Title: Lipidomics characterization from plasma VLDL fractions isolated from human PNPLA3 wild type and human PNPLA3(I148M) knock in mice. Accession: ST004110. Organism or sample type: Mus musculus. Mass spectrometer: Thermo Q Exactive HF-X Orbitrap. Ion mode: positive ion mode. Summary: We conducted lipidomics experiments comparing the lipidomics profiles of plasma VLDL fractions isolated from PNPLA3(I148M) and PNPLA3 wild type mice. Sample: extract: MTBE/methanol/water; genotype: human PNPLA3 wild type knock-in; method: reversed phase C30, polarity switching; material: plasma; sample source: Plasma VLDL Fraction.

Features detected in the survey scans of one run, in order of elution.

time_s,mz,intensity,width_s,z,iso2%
1519,415.303,5.6e5,9,-,-
1519,243.182,5.0e5,66,-,-
1519,224.176,4.4e5,74,-,-
1519,309.228,3.4e5,12,-,-
1519,282.117,2.9e5,223,-,-
1519,457.277,2.8e5,44,-,-
1519,413.324,2.4e5,21,-,-
1519,230.101,2.0e5,4,-,-
1519,316.173,2.0e5,3,-,-
1519,311.208,2.0e5,9,-,-
1520,279.182,5.2e5,14,-,-
1520,443.335,4.7e5,8,-,-
1520,255.145,3.1e5,14,-,-
1520,271.176,3.0e5,13,-,-
1520,276.157,3.0e5,11,-,-
1520,293.270,2.9e5,55,-,-
1520,281.160,2.8e5,27,-,-
1520,257.114,2.7e5,11,-,-
1520,429.319,2.2e5,19,-,-
1520,212.176,2.2e5,22,-,-
1520,222.171,1.8e5,11,-,-
1521,261.131,5.6e5,35,-,-
1521,277.239,5.2e5,53,-,-
1521,361.233,5.2e5,8,-,-
1521,277.140,5.2e5,37,-,-
1521,255.075,4.9e5,11,-,-
1521,317.157,4.7e5,9,-,-
1521,244.141,4.3e5,7,-,-
1521,235.119,4.0e5,9,-,-
1521,295.213,4.0e5,15,-,-
1521,240.108,3.6e5,7,-,-
1521,267.157,3.5e5,11,-,-
1521,267.144,3.3e5,9,-,-
1521,330.188,3.3e5,7,-,-
1521,263.149,3.2e5,35,-,-
1521,241.070,2.9e5,11,-,-
1521,297.192,2.9e5,16,-,-
1521,305.157,2.6e5,28,-,-
1521,296.133,2.6e5,10,-,-
1521,343.224,2.6e5,149,-,-
1521,358.183,2.5e5,6,-,-
1521,307.249,2.4e5,216,-,-
1521,307.213,2.4e5,13,-,-
1521,387.210,2.3e5,4,-,-
1521,218.127,2.3e5,4,-,-
1521,339.250,2.2e5,22,-,-
1521,243.091,2.2e5,16,-,-
1521,297.229,2.1e5,14,-,-
1521,245.161,2.0e5,29,-,-
1521,231.145,5.7e5,13,-,-
1521,430.914,5.1e5,5,-,-
1521,260.135,5.0e5,8,-,-
1521,214.130,4.7e5,11,-,-
1521,355.209,4.6e5,7,-,-
1521,307.176,4.3e5,6,-,-
1521,219.160,4.2e5,13,-,-
1521,243.145,4.2e5,75,-,-
1521,254.124,4.1e5,26,-,-
1521,258.156,3.9e5,10,-,-
1521,210.106,3.7e5,9,-,-
1521,274.151,3.4e5,8,-,-
1521,231.135,3.4e5,20,-,-
1521,276.145,3.2e5,5,-,-
1521,210.135,3.2e5,14,-,-
1521,295.957,3.0e5,8,-,-
1521,498.901,3.0e5,4,-,-
1521,322.162,2.9e5,9,-,-
1521,324.178,2.9e5,9,-,-
1521,249.207,2.9e5,11,-,-
1521,357.188,2.8e5,6,-,-
1521,241.129,2.7e5,230,-,-
1521,238.130,2.7e5,10,-,-
1521,343.209,2.6e5,5,-,-
1521,342.188,2.5e5,6,-,-
1521,220.119,2.4e5,7,-,-
1521,280.139,2.4e5,9,-,-
1521,257.070,2.4e5,10,-,-
1521,256.140,2.4e5,6,-,-
1521,247.192,2.4e5,12,-,-
1521,279.144,2.3e5,196,-,-
1521,242.125,2.3e5,16,-,-
1521,252.109,2.3e5,11,-,-
1521,383.215,2.2e5,11,-,-
1521,303.254,2.1e5,17,-,-
1521,349.160,2.1e5,5,-,-
1521,335.144,2.0e5,5,-,-
1521,291.181,1.9e5,12,-,-
1521,251.125,1.8e5,27,-,-
1521,289.140,1.8e5,5,-,-
1522,270.156,5.2e5,8,-,-
1522,282.156,5.0e5,7,-,-
1522,439.205,4.9e5,7,-,-
1522,321.166,4.8e5,11,-,-
1522,413.226,4.8e5,6,-,-
1522,269.197,4.7e5,23,-,-
1522,429.221,4.6e5,5,-,-
1522,222.135,4.5e5,16,-,-
1522,455.236,4.5e5,9,-,-
1522,401.226,3.9e5,5,-,-
1522,382.183,3.9e5,5,-,-
1522,381.224,3.7e5,9,-,-
1522,441.221,3.5e5,8,-,-
1522,266.197,3.5e5,18,-,-
1522,262.130,3.5e5,4,-,-
1522,393.199,3.3e5,9,-,-
1522,295.151,3.2e5,12,-,-
1522,266.124,3.1e5,8,-,-
1522,278.197,3.1e5,8,-,-
1522,451.203,3.0e5,5,-,-
1522,347.219,3.0e5,9,-,-
1522,233.079,2.8e5,65,-,-
1522,277.202,2.8e5,17,-,-
1522,305.197,2.8e5,8,-,-
1522,308.183,2.6e5,20,-,-
1522,232.155,2.6e5,90,-,-
1522,272.135,2.6e5,5,-,-
1522,392.994,2.5e5,7,-,-
1522,293.161,2.5e5,5,-,-
1522,216.146,2.4e5,33,-,-
1522,283.151,2.4e5,11,-,-
1522,369.225,2.3e5,11,-,-
1522,391.245,2.3e5,7,-,-
1522,242.926,2.3e5,5,-,-
1522,265.141,2.2e5,13,-,-
1522,289.239,2.2e5,15,-,-
1522,291.254,2.1e5,16,-,-
1522,361.271,1.9e5,7,-,-
1523,367.245,5.0e5,11,-,-
1523,467.236,4.9e5,6,-,-
1523,368.203,4.9e5,8,-,-
1523,248.151,4.8e5,9,-,-
1523,453.220,4.8e5,6,-,-
1523,268.177,4.8e5,17,-,-
1523,395.215,4.6e5,8,-,-
1523,228.146,4.6e5,20,-,-
1523,272.944,4.6e5,6,-,-
1523,252.182,4.4e5,18,-,-
1523,303.156,4.4e5,6,-,-
1523,279.156,4.3e5,13,-,-
1523,425.226,4.3e5,7,-,-
1523,247.155,4.3e5,9,-,-
1523,319.188,4.1e5,9,-,-
1523,280.176,4.0e5,15,-,-
1523,356.204,3.9e5,8,-,-
1523,233.140,3.9e5,9,-,-
1523,277.166,3.9e5,11,-,-
1523,365.193,3.8e5,7,-,-
1523,220.935,3.5e5,7,-,-
1523,305.172,3.5e5,13,-,-
1523,233.176,3.5e5,13,-,-
1523,289.116,3.4e5,17,-,-
1523,307.150,3.4e5,9,-,-
1523,249.134,3.4e5,13,-,-
1523,291.193,3.4e5,16,-,-
1523,329.157,3.4e5,9,-,-
1523,352.208,3.3e5,7,-,-
1523,372.199,3.3e5,6,-,-
1523,236.151,3.3e5,11,-,-
1523,411.210,3.3e5,7,-,-
1523,365.229,3.2e5,12,-,-
1523,384.199,3.2e5,4,-,-
1523,336.178,3.1e5,8,-,-
1523,261.171,3.1e5,10,-,-
1523,340.932,3.0e5,4,-,-
1523,399.210,3.0e5,6,-,-
1523,293.197,3.0e5,21,-,-
1523,250.166,2.9e5,14,-,-
1523,266.161,2.9e5,10,-,-
1523,469.252,2.9e5,3,-,-
1523,377.204,2.7e5,10,-,-
1523,366.188,2.7e5,5,-,-
1523,224.845,2.6e5,15,-,-
1523,277.177,2.5e5,16,-,-
1523,213.005,2.5e5,6,-,-
1523,225.207,2.5e5,12,-,-
1523,340.209,2.4e5,8,-,-
1523,317.193,2.4e5,34,-,-
1523,407.215,2.4e5,10,-,-
1523,205.108,2.3e5,10,-,-
1523,397.231,2.3e5,6,-,-
1523,285.192,2.3e5,28,-,-
1523,379.245,2.2e5,11,-,-
1523,348.178,2.2e5,8,-,-
1523,365.266,2.0e5,16,-,-
1523,346.162,2.0e5,4,-,-
1523,365.155,1.9e5,8,-,-
1523,312.178,1.9e5,12,-,-
1523,264.145,1.8e5,4,-,-
1523,264.218,1.7e5,8,-,-
1524,309.167,5.6e5,8,-,-
1524,443.237,5.0e5,6,-,-
1524,351.214,4.9e5,9,-,-
1524,409.231,4.5e5,6,-,-
1524,439.242,4.0e5,4,-,-
1524,291.156,3.8e5,11,-,-
1524,363.250,3.6e5,9,-,-
1524,333.203,3.4e5,10,-,-
1524,381.236,3.2e5,6,-,-
1524,230.186,3.2e5,11,-,-
1524,349.210,3.0e5,7,-,-
1524,333.166,2.9e5,9,-,-
1524,265.132,2.9e5,6,-,-
1524,322.198,2.9e5,11,-,-
1524,423.209,2.9e5,6,-,-
1524,205.075,2.8e5,11,-,-
1524,213.207,2.8e5,12,-,-
1524,250.130,2.4e5,11,-,-
1524,401.302,2.2e5,12,-,-
1524,459.231,2.1e5,3,-,-
1524,245.107,1.7e5,35,-,-
1525,319.224,5.7e5,16,-,-
1525,338.193,3.4e5,7,-,-
1525,354.187,3.2e5,8,-,-
1525,363.214,3.0e5,8,-,-
1525,335.182,3.0e5,10,-,-
1525,307.224,2.8e5,19,-,-
1525,232.120,2.4e5,10,-,-
1525,366.225,2.4e5,7,-,-
1525,259.070,1.9e5,6,-,-
1525,315.239,1.9e5,8,-,-
1525,271.213,1.9e5,13,-,-
1526,347.255,5.3e5,16,-,-
1526,269.233,5.3e5,11,-,-
1526,229.166,4.9e5,23,-,-
1526,293.208,4.7e5,23,-,-
1526,279.193,4.4e5,27,-,-
1526,242.172,3.9e5,8,-,-
1526,412.318,3.9e5,9,-,-
1526,345.240,3.6e5,12,-,-
1526,321.240,3.6e5,28,-,-
1526,263.162,3.1e5,9,-,-
1526,403.318,3.1e5,11,-,-
1526,264.182,3.0e5,17,-,-
1526,273.086,3.0e5,9,-,-
1526,421.230,2.9e5,6,-,-
1526,257.197,2.6e5,17,-,-
1526,220.156,2.4e5,8,-,-
1526,320.183,2.2e5,18,-,-
1526,317.244,2.2e5,5,-,-
1526,317.208,2.1e5,15,-,-
1526,373.307,2.1e5,9,-,-
1526,243.019,2.0e5,28,-,-
1526,294.192,1.7e5,13,-,-
1526,278.234,1.7e5,4,-,-
1527,211.093,5.6e5,12,-,-
1527,242.198,4.3e5,10,-,-
1527,351.250,4.1e5,15,-,-
1527,331.224,3.9e5,18,-,-
1527,305.208,3.8e5,12,-,-
1527,240.182,3.2e5,24,-,-
1527,309.240,3.0e5,15,-,-
1527,282.192,2.9e5,19,-,-
1527,325.234,2.6e5,21,-,-
1527,305.245,2.6e5,17,-,-
1527,327.214,2.4e5,28,-,-
1527,299.208,2.1e5,15,-,-
1527,337.271,2.0e5,6,-,-
1527,296.208,1.9e5,13,-,-
1527,268.213,1.6e5,10,-,-
1527,369.261,1.5e5,5,-,-
1527,270.192,1.4e5,16,-,-
1528,347.230,5.1e5,10,-,-
1528,301.223,4.4e5,11,-,-
1528,355.245,1.9e5,14,-,-
1528,235.192,5.4e5,18,-,-
1528,201.171,2.9e5,25,-,-
1528,234.135,2.8e5,21,-,-
1528,273.192,2.5e5,24,-,-
1528,349.271,2.4e5,17,-,-
1528,341.230,1.9e5,63,-,-
1528,257.090,1.8e5,16,-,-
1528,435.221,1.3e5,12,-,-
1529,384.287,1.9e5,10,-,-
1529,241.177,1.9e5,25,-,-
1529,294.228,1.6e5,13,-,-
1529,213.098,1.4e5,17,-,-
1529,217.140,1.3e5,9,-,-
1530,311.219,4.5e5,26,-,-
1530,275.161,3.4e5,28,-,-
1530,259.188,3.3e5,14,-,-
1530,231.181,1.5e5,13,-,-
1531,314.153,4.5e5,13,1,57
1531,292.152,4.1e5,13,-,-
1531,371.215,1.4e5,11,-,-
1531,256.160,1.3e5,10,-,-
1531,385.231,1.2e5,20,-,-
1532,242.035,5.7e5,5,-,-
1532,256.087,3.1e5,15,-,-
1532,201.008,2.3e5,5,-,-
1532,383.251,1.7e5,15,-,-
1532,225.233,1.7e5,4,-,-
1532,287.208,1.3e5,7,-,-
1532,345.178,1.1e5,13,-,-
1533,288.178,4.4e5,17,-,-
1533,217.166,2.3e5,25,-,-
1533,281.208,2.3e5,24,-,-
1533,314.193,2.1e5,15,-,-
1533,305.233,2.0e5,12,-,-
1534,291.218,2.7e5,27,-,-
1534,360.158,2.2e5,12,-,-
1534,319.034,1.3e5,96,-,-
1534,338.341,1.2e5,8,-,-
1535,248.162,1.9e5,17,-,-
1535,214.166,1.7e5,13,-,-
1535,349.173,1.6e5,15,-,-
1535,336.259,1.4e5,17,-,-
1535,341.204,1.2e5,11,-,-
1535,231.157,1.2e5,10,-,-
1535,310.198,1.1e5,20,-,-
1536,359.215,2.0e5,18,-,-
1536,230.161,2.0e5,18,-,-
1536,259.177,1.5e5,17,-,-
1536,321.036,1.1e5,22,-,-
1536,302.193,2.5e5,18,-,-
1536,285.203,2.0e5,21,-,-
1536,225.234,1.8e5,9,-,-
1536,205.075,1.7e5,13,-,-
1536,244.086,1.4e5,19,-,-
1536,220.935,1.2e5,57,-,-
1537,276.182,1.7e5,15,-,-
1537,272.183,1.6e5,16,-,-
1537,333.276,1.5e5,28,-,-
1538,294.167,3.0e5,19,-,-
1538,225.154,1.5e5,19,-,-
1539,274.166,1.7e5,20,-,-
1540,296.183,1.5e5,21,-,-
1540,225.055,1.0e5,26,-,-
1541,242.161,3.8e5,30,-,-
1541,301.198,2.3e5,26,-,-
1541,367.220,1.6e5,22,-,-
1541,270.156,1.1e5,14,-,-
1541,308.127,1.0e5,13,-,-
1543,248.151,4.2e5,17,-,-
1543,351.128,2.6e5,24,-,-
1543,296.109,1.6e5,19,-,-
1544,287.182,5.3e5,27,-,-
1544,248.106,3.7e5,20,-,-
1544,247.050,2.0e5,24,-,-
1544,204.055,1.1e5,21,-,-
1544,218.071,5.3e5,19,-,-
1544,227.090,4.1e5,20,-,-
1544,294.111,3.2e5,19,-,-
1544,220.070,2.4e5,16,-,-
1544,353.124,1.2e5,24,-,-
1544,376.164,1.1e5,18,-,-
1545,212.114,1.4e5,25,-,-
1547,245.054,4.8e5,33,-,-
1547,399.244,1.9e5,15,-,-
1547,214.050,1.2e5,32,-,-
1548,212.120,5.4e5,19,-,-
1548,296.971,2.6e5,27,-,-
1548,250.104,1.7e5,20,-,-
1549,316.002,2.5e5,24,-,-
1552,323.931,1.8e5,29,-,-
1553,226.050,1.2e5,33,-,-
1553,209.043,1.1e5,30,-,-
1558,573.900,2.6e5,4,-,-
1558,379.014,2.3e5,4,-,-
1558,554.870,1.7e5,4,-,-
1566,223.070,5.6e5,45,-,-
1566,225.066,2.2e5,47,-,-
1577,224.068,1.1e5,56,-,-
1580,371.170,1.1e5,60,-,-
1586,417.176,2.0e5,41,1,34
